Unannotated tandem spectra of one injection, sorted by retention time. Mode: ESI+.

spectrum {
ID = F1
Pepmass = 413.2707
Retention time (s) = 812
Product m/z,norm. int.
126.9681,21
189.0175,22
256.9218,24
270.9331,21
292.9067,71
293.8166,24
296.8742,24
307.8857,21
311.0436,24
314.8604,25
314.9059,21
316.8530,28
320.8876,28
334.8624,35
343.3834,21
348.9077,23
352.8778,29
368.8907,28
370.8827,100
372.8775,32
374.8444,24
388.8932,27
}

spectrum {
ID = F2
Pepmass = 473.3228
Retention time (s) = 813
Product m/z,norm. int.
151.0089,35
154.9522,29
200.0641,100
267.1172,36
281.1165,29
301.1346,48
318.8098,32
320.8492,38
328.8949,39
337.1858,32
357.2957,32
362.9267,31
395.3502,32
400.8418,29
408.2711,32
409.0033,36
410.8488,29
413.2727,30
414.0134,31
424.8347,34
432.8587,44
473.3255,96
}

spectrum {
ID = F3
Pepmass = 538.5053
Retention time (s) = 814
Product m/z,norm. int.
313.1954,10
395.4841,20
398.2243,12
424.4793,16
442.4915,30
442.9861,11
443.4898,10
447.1310,10
451.4930,47
454.0083,10
456.8964,10
480.4893,40
481.0031,15
483.9844,11
489.4851,10
498.4985,100
498.9972,11
501.0009,10
507.5046,77
508.0062,12
509.9983,12
516.5021,14
}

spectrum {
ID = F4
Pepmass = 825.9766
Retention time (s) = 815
Product m/z,norm. int.
135.0006,39
370.2617,43
373.6548,18
488.2934,31
626.7028,41
627.4005,61
640.7607,34
654.7657,28
655.2802,37
664.7542,22
665.7654,29
669.2258,23
688.7394,22
689.3873,24
718.7358,26
740.3984,44
760.7681,37
774.1709,30
785.9993,35
822.0339,27
823.0613,26
825.9659,100
}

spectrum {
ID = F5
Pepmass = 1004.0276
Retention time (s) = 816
Product m/z,norm. int.
226.1198,27
342.4031,4
366.1489,18
776.7368,33
821.6688,31
861.5320,26
866.6333,38
878.5909,17
886.6082,26
889.6092,24
892.8174,25
898.6009,24
901.6281,17
909.6295,27
912.6212,20
922.9913,13
936.6212,12
944.0109,100
944.0789,25
945.0085,41
945.9937,25
}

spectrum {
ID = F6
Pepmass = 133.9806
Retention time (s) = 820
Product m/z,norm. int.
97.9326,36
106.0687,72
115.0597,36
116.9330,69
117.0708,44
120.0828,63
121.0899,100
}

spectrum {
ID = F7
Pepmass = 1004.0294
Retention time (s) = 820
Product m/z,norm. int.
107.9676,46
135.0053,54
413.2646,30
510.5116,40
647.2100,39
741.6499,39
865.7137,29
870.6746,19
874.6783,18
875.0256,28
875.1140,53
906.9844,39
908.8434,27
926.8589,22
931.7124,22
944.0034,100
944.9778,35
945.0358,21
945.0757,25
945.1247,17
945.9850,31
959.6745,37
}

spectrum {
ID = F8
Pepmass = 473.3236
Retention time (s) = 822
Product m/z,norm. int.
158.9991,27
200.0637,64
201.0730,31
202.0686,68
294.9024,23
297.9107,25
301.1466,35
335.1831,28
336.1859,25
337.1755,27
340.3109,26
345.0893,24
352.8967,29
358.2556,31
359.8848,24
369.3738,29
372.8654,24
374.8020,35
376.8623,24
379.2964,26
408.8947,26
473.3255,100
}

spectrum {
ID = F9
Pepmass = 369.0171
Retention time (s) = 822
Product m/z,norm. int.
251.9126,53
255.8719,56
258.1290,53
280.9931,52
289.9846,45
292.9201,52
300.1994,58
304.2161,53
308.8763,47
310.3701,45
320.0049,55
325.8881,46
328.8805,48
331.9010,53
332.8688,100
338.8916,58
340.3990,51
348.8929,53
350.8807,47
359.2546,59
359.8886,45
360.7461,60
}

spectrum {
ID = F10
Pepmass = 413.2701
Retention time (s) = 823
Product m/z,norm. int.
243.1489,25
252.9529,33
274.8966,27
312.9225,26
321.8731,25
322.9058,36
326.8661,34
328.9257,43
330.9276,25
334.8643,50
348.8743,27
352.8701,37
358.9001,25
360.3795,26
360.8687,26
368.8918,45
369.8865,30
370.8877,100
374.9408,25
380.3591,29
388.8889,50
401.8745,28
}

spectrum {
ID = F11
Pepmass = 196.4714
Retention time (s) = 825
Product m/z,norm. int.
113.9437,12
115.9987,13
116.9782,12
124.9667,11
131.9541,15
135.0561,17
138.0655,13
138.9557,35
140.9096,14
144.9232,24
152.9548,26
156.9180,17
156.9661,32
157.9651,12
158.0069,13
161.9554,13
163.9654,18
169.1411,10
174.9755,100
175.9719,20
188.9762,11
190.9731,15
}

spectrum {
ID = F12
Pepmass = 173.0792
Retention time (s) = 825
Product m/z,norm. int.
90.9800,37
97.9936,37
112.9559,42
115.9720,41
116.9330,74
121.0599,42
124.9756,47
130.0187,49
130.9638,41
131.9290,43
131.9770,50
132.0023,85
133.9828,48
134.9423,100
134.9821,38
138.9528,66
142.9891,37
150.0146,99
151.9299,51
154.9572,55
156.9663,90
157.9768,43
}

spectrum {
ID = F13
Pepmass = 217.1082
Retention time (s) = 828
Product m/z,norm. int.
101.9493,48
113.9599,56
128.9865,100
134.9413,71
136.9290,57
140.9568,52
148.0109,49
148.9276,57
151.9348,52
161.9538,48
162.9481,57
171.9610,54
174.9306,51
175.0675,48
176.9338,54
176.9660,52
186.9326,54
188.9269,48
194.9985,51
198.0255,59
200.9504,94
201.9516,51
}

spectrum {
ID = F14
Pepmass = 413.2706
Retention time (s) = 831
Product m/z,norm. int.
162.0070,43
212.9027,45
273.8564,46
286.9121,68
287.1920,45
292.9042,70
302.8950,43
309.8654,46
310.9260,44
316.8495,60
317.8546,56
325.0767,45
327.9067,59
328.9216,56
343.3649,46
348.8891,43
350.8775,57
352.8667,57
361.3398,49
370.8826,100
372.8796,57
389.8976,54
}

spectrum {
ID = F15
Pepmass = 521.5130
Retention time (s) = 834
Product m/z,norm. int.
107.9655,22
150.9704,23
288.9247,22
424.4812,50
425.4787,23
428.8392,23
441.8568,26
442.4907,55
442.9887,27
444.4962,27
445.4996,26
451.4991,100
452.4914,22
460.8219,24
468.3251,21
481.0117,28
482.8686,21
498.4968,58
499.2695,21
507.4984,37
508.4856,24
516.5051,23
}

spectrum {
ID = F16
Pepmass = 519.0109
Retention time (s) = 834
Product m/z,norm. int.
264.9294,31
312.8785,30
331.9554,33
363.1276,31
383.8486,30
386.9899,37
408.8102,34
424.4817,87
424.9698,34
433.4882,54
437.8915,38
442.4865,52
447.8677,34
449.8014,30
451.4986,73
455.8351,30
480.4863,77
498.4970,100
507.5073,81
508.0040,36
510.0170,32
517.2812,34
}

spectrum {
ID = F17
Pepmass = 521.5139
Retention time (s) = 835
Product m/z,norm. int.
133.0675,20
386.9860,17
388.8925,19
405.8659,21
424.4825,28
427.5173,22
428.7898,19
442.4915,70
445.4954,17
451.4922,50
452.0062,20
452.8640,22
466.4879,20
478.8318,18
480.4822,58
480.9912,21
492.8221,18
498.4981,100
498.9911,29
499.0917,21
507.5068,28
508.0055,19
}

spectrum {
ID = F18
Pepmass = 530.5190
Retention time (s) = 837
Product m/z,norm. int.
171.0150,50
268.9875,50
310.9102,50
329.8918,57
361.3398,51
399.0028,54
422.4709,52
424.4858,86
425.4705,55
430.3572,51
442.4752,54
452.5053,63
455.0011,51
498.5002,82
499.0027,56
500.3106,58
500.5244,57
504.3071,51
504.5977,65
507.4977,72
508.0055,48
519.0167,100
}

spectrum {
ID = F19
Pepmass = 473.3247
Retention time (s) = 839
Product m/z,norm. int.
200.0639,61
202.0562,19
268.1270,19
270.8643,20
320.8635,20
325.8701,20
337.8775,36
338.8366,22
352.8406,20
352.8834,23
358.1276,20
360.3758,22
361.1355,27
368.8821,45
395.8476,20
395.9439,21
396.8513,19
411.8781,19
413.9041,20
416.8610,20
420.3424,19
473.3250,100
}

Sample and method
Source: Homo sapiens
Instrument: maXis
Study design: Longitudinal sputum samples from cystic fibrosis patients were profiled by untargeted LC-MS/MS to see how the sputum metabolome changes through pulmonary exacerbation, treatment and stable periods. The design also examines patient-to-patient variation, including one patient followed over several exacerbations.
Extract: ethyl acetate then methanol
Material: sputum
Method: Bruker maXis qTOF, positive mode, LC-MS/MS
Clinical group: cystic fibrosis
Study: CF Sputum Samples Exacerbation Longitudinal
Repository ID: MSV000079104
